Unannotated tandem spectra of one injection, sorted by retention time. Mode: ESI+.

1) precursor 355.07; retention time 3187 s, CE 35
MAJOR (above 50% of base peak) | 266.97
MINOR (below 15%) | 268.98 / 284.95 / 336.28 / 337.05 / 339.02

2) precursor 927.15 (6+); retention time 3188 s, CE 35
MAJOR (above 50% of base peak) | 858.55 / 968.25 / 1144.52 / 1157.60 / 1182.23 / 1201.11
MODERATE (15-50%) | 758.64 / 780.06 / 882.42 / 897.63 / 900.76 / 908.77 / 972.85 / 991.51 / 1027.03 / 1138.30 / 1179.74 / 1296.97

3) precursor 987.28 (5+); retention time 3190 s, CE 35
MAJOR (above 50% of base peak) | 932.26 / 1242.85
MODERATE (15-50%) | 927.94 / 967.69 / 1080.38
MINOR (below 15%) | 911.43 / 944.18 / 946.66 / 968.66 / 1014.22 / 1038.42 / 1051.45 / 1101.84 / 1113.31 / 1125.48 / 1201.20 / 1207.55 / 1208.70

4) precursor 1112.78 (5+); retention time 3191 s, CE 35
MAJOR (above 50% of base peak) | 958.86 / 1045.56 / 1086.79 / 1225.21 / 1281.88
MODERATE (15-50%) | 758.74 / 1049.55 / 1053.58 / 1065.69 / 1097.07 / 1171.33 / 1197.07 / 1201.30 / 1220.51 / 1253.93 / 1334.65 / 1343.75 / 1437.83

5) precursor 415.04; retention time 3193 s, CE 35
MAJOR (above 50% of base peak) | 326.96
MINOR (below 15%) | 320.93 / 344.34 / 344.94 / 351.06 / 355.04 / 356.16 / 368.14 / 369.26 / 370.18 / 378.97 / 386.19 / 395.18 / 396.28 / 397.20 / 398.46 / 399.15 / 415.00

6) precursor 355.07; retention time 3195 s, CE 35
MAJOR (above 50% of base peak) | 267.02
MINOR (below 15%) | 268.94 / 284.97 / 336.17 / 337.09 / 339.03

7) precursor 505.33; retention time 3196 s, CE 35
MAJOR (above 50% of base peak) | 283.00 / 487.17
MODERATE (15-50%) | 281.01 / 282.05 / 369.08 / 371.08 / 416.91 / 445.00 / 446.00 / 447.39 / 463.87 / 468.96 / 473.18 / 485.04 / 486.51 / 489.29
MINOR (below 15%) | 313.01 / 458.95

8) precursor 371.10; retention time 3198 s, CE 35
MAJOR (above 50% of base peak) | 355.14
MODERATE (15-50%) | 353.07
MINOR (below 15%) | 129.10 / 146.97 / 257.08 / 259.22 / 277.10 / 281.46 / 283.17 / 310.99 / 324.92 / 326.88 / 329.26 / 330.01 / 334.95 / 350.93 / 352.19 / 370.80

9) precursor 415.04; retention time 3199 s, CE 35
MAJOR (above 50% of base peak) | 326.99
MINOR (below 15%) | 301.29 / 321.09 / 344.25 / 344.93 / 354.57 / 355.23 / 356.18 / 368.99 / 372.93 / 374.00 / 378.98 / 386.58 / 394.21 / 395.07 / 396.12 / 397.09 / 399.15

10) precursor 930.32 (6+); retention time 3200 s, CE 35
MAJOR (above 50% of base peak) | 815.85 / 882.26 / 906.99 / 912.13 / 1038.11 / 1133.73 / 1144.41
MODERATE (15-50%) | 862.50 / 875.43 / 883.37 / 884.35 / 893.19 / 909.47 / 913.92 / 915.77 / 969.10 / 977.37 / 1138.54

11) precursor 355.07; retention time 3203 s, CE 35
MAJOR (above 50% of base peak) | 266.95
MINOR (below 15%) | 268.93 / 284.96 / 336.26 / 337.09 / 339.16

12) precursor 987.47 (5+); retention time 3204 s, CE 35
MAJOR (above 50% of base peak) | 932.34 / 1242.81
MODERATE (15-50%) | 967.93 / 968.90 / 1013.55 / 1080.03
MINOR (below 15%) | 928.21 / 946.82 / 994.36 / 1014.48 / 1024.30 / 1045.72 / 1076.50 / 1190.31 / 1207.51 / 1230.97 / 1236.60 / 1243.95

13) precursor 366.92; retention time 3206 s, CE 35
MAJOR (above 50% of base peak) | 220.87 / 349.05
MODERATE (15-50%) | 138.05 / 167.97 / 204.10 / 222.94 / 306.92 / 322.77 / 348.30
MINOR (below 15%) | 198.86 / 204.99 / 233.04 / 273.15 / 325.97 / 346.16 / 347.12 / 350.21 / 366.89

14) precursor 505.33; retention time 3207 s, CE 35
MAJOR (above 50% of base peak) | 283.18 / 487.07
MODERATE (15-50%) | 281.09 / 282.21 / 417.21 / 447.21 / 469.06 / 473.04 / 488.22 / 489.10
MINOR (below 15%) | 369.05 / 371.00 / 391.15 / 429.01 / 445.16 / 446.09 / 458.89 / 464.43

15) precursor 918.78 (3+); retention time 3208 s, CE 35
MAJOR (above 50% of base peak) | 834.76 / 858.97 / 860.48 / 865.67 / 871.86 / 873.38 / 886.24 / 898.05 / 899.70 / 900.64 / 978.79 / 1000.49 / 1170.18 / 1290.58 / 1525.69
MODERATE (15-50%) | 435.02 / 752.40 / 1240.21

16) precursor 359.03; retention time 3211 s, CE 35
MAJOR (above 50% of base peak) | 341.07
MODERATE (15-50%) | 269.03 / 270.00
MINOR (below 15%) | 268.00 / 270.97 / 272.79 / 286.93 / 287.97 / 313.19 / 314.89 / 317.06 / 323.15 / 326.97 / 339.29 / 340.10 / 342.10 / 343.01 / 358.73

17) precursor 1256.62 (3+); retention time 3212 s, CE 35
MAJOR (above 50% of base peak) | 1528.05
MODERATE (15-50%) | 1635.13 / 1685.72
MINOR (below 15%) | 677.32 / 695.55 / 874.73 / 964.90 / 1191.41 / 1192.39 / 1204.10 / 1238.06 / 1393.35 / 1421.83 / 1479.83 / 1528.78 / 1584.46 / 1712.17 / 1720.87

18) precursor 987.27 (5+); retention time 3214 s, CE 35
MAJOR (above 50% of base peak) | 932.44 / 1242.65
MODERATE (15-50%) | 927.88 / 967.75 / 969.05 / 1080.04 / 1201.07
MINOR (below 15%) | 847.79 / 959.07 / 1074.22 / 1076.28 / 1080.92 / 1113.09 / 1124.99 / 1156.17 / 1181.18 / 1208.51 / 1236.91

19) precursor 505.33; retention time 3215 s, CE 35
MAJOR (above 50% of base peak) | 283.04 / 487.05
MODERATE (15-50%) | 281.02 / 282.07 / 369.02 / 416.94 / 446.10 / 447.32 / 459.05 / 463.99 / 466.89 / 469.01 / 485.12 / 486.43 / 488.12
MINOR (below 15%) | 429.34 / 489.03 / 495.53

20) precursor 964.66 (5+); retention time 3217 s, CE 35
MAJOR (above 50% of base peak) | 1152.53 / 1204.21
MODERATE (15-50%) | 903.51 / 1148.07 / 1205.26
MINOR (below 15%) | 917.25 / 927.87 / 946.37 / 1057.48 / 1070.64 / 1093.71 / 1127.48 / 1133.46 / 1177.19 / 1197.56 / 1209.84 / 1242.28 / 1271.16

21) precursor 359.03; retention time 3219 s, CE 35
MAJOR (above 50% of base peak) | 341.08
MODERATE (15-50%) | 270.00 / 340.42
MINOR (below 15%) | 213.29 / 268.16 / 268.91 / 271.03 / 272.92 / 299.10 / 300.10 / 313.15 / 315.13 / 323.07 / 324.19 / 327.01 / 330.98 / 339.06 / 342.17

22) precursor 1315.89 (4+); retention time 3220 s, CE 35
MAJOR (above 50% of base peak) | 1284.89 / 1374.06 / 1804.34
MODERATE (15-50%) | 476.36 / 781.52 / 880.51 / 1053.88 / 1121.48 / 1155.72 / 1243.20 / 1246.96 / 1294.18 / 1298.17 / 1343.88 / 1375.16 / 1481.58 / 1581.90 / 1805.45

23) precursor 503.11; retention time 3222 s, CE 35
MAJOR (above 50% of base peak) | 281.05
MODERATE (15-50%) | 415.09 / 485.09
MINOR (below 15%) | 221.09 / 264.94 / 298.64 / 341.09 / 366.88 / 389.07 / 443.38 / 456.93 / 459.06 / 462.09 / 467.05 / 483.04 / 484.27 / 486.24 / 502.75

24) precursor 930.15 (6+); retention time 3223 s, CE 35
MAJOR (above 50% of base peak) | 893.54 / 903.24 / 911.63 / 1133.77 / 1200.89
MODERATE (15-50%) | 744.54 / 815.98 / 883.63 / 897.04 / 899.24 / 903.87 / 996.30 / 1024.42 / 1037.46 / 1044.95 / 1110.43 / 1183.56 / 1212.07

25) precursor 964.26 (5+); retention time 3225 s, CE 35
MAJOR (above 50% of base peak) | 1203.91
MODERATE (15-50%) | 903.50 / 1147.57 / 1152.10
MINOR (below 15%) | 848.20 / 884.55 / 900.15 / 912.12 / 920.30 / 935.20 / 945.85 / 1088.42 / 1108.01 / 1135.60 / 1171.24 / 1204.89 / 1206.64 / 1308.84

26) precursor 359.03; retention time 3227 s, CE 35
MAJOR (above 50% of base peak) | 340.96
MODERATE (15-50%) | 269.01 / 270.07
MINOR (below 15%) | 267.95 / 271.08 / 287.18 / 287.98 / 299.13 / 313.13 / 314.31 / 315.06 / 318.03 / 322.85 / 326.95 / 339.21 / 342.01 / 343.11 / 358.67

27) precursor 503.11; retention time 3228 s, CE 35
MAJOR (above 50% of base peak) | 281.01
MODERATE (15-50%) | 415.01 / 485.12
MINOR (below 15%) | 221.13 / 265.06 / 298.72 / 341.09 / 366.93 / 439.16 / 443.19 / 443.98 / 457.16 / 461.12 / 482.19 / 483.11 / 484.37 / 486.41 / 502.83

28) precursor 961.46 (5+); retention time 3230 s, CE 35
MAJOR (above 50% of base peak) | 1204.07 / 1204.78
MODERATE (15-50%) | 903.53 / 935.61 / 943.06 / 1144.32
MINOR (below 15%) | 869.34 / 937.63 / 939.50 / 940.99 / 1119.99 / 1148.38 / 1149.15 / 1152.03 / 1212.35 / 1236.98 / 1304.93 / 1411.06

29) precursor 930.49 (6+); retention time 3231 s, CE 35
MAJOR (above 50% of base peak) | 758.62 / 903.54 / 911.53 / 912.29 / 918.56 / 1144.34 / 1161.90 / 1205.36
MODERATE (15-50%) | 889.51 / 990.64 / 1019.13 / 1061.85 / 1133.23 / 1138.72 / 1182.22 / 1183.80 / 1201.32 / 1296.91

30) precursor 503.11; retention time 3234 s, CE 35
MAJOR (above 50% of base peak) | 281.13
MODERATE (15-50%) | 415.11 / 485.06
MINOR (below 15%) | 221.19 / 264.95 / 297.98 / 298.86 / 341.12 / 366.84 / 429.43 / 457.05 / 459.42 / 466.40 / 467.10 / 482.82 / 484.16 / 486.41 / 502.79

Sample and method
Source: Homo sapiens
Mass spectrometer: Thermo LTQ XL
Study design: In-gel proteomic characterization of pooled exercise-induced sweat to deepen coverage of the sweat protein content. Pooled sweat was separated on two SDS-PAGE gels with different loading (peptide-based vs protein-based), and gel slices were analysed.
Sample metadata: material: sweat; method: gel loaded with 2ug_Protein; treatment: exercise on treadmill; fraction: gel slice A; chromatography: Reversed phase; Easy-Spray PepMap 50µm x 150µm, 100Å, 2µm
Data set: The in-gel proteomic characterization of exercise-induced sweat - (part III)
